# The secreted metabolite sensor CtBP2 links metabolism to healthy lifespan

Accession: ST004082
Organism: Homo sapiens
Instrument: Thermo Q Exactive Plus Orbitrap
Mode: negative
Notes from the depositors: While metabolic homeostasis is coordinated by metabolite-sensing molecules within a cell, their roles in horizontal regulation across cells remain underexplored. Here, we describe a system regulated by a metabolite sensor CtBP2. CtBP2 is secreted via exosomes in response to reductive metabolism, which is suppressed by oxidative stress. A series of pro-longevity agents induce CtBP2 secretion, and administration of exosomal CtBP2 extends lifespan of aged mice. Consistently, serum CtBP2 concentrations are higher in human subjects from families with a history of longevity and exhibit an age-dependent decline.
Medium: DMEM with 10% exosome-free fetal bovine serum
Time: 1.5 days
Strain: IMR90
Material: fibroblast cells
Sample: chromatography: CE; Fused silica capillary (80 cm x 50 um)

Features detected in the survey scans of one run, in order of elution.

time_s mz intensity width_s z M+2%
1164 75.562 2.0e4 4 - -
1164 76.970 1.6e4 4 - -
1165 392.904 4.4e3 23 - -
1167 115.004 6.5e4 5 1 -
1167 96.960 7.3e3 2 - -
1167 96.967 4.8e3 2 - -
1167 76.970 1.5e4 3 - -
1168 75.561 1.9e4 2 - -
1170 212.980 1.7e4 9 - -
1170 555.994 4.5e3 3 - -
1170 75.562 2.1e4 5 - -
1171 191.020 1.4e4 10 - -
1173 94.981 5.1e4 6 - -
1173 76.970 1.8e4 5 - -
1173 108.996 4.2e4 4 - -
1176 176.936 4.8e4 14 - -
1176 555.994 5.0e3 13 - -
1177 75.562 2.0e4 5 - -
1177 73.029 1.3e4 33 - -
1177 98.974 1.0e4 33 - -
1180 108.996 3.7e4 3 - -
1180 75.562 1.9e4 3 - -
1181 111.009 1.0e4 3 - -
1183 94.981 5.3e4 5 - -
1183 174.947 4.1e4 5 - -
1183 76.970 2.0e4 10 - -
1183 75.562 2.1e4 4 - -
1183 87.009 7.7e3 4 - -
1184 111.009 2.5e4 3 - -
1185 173.009 5.0e3 6 - -
1186 192.023 9.2e4 13 - -
1186 386.973 6.1e4 21 1 -
1186 191.024 9.7e3 5 - -
1186 288.996 7.0e4 16 1 3
1186 383.046 1.6e4 14 1 -
1186 87.009 1.0e4 3 - -
1186 191.024 9.8e3 3 - -
1187 75.561 2.0e4 2 - -
1187 310.978 6.6e3 10 - -
1187 111.009 3.0e4 3 1 -
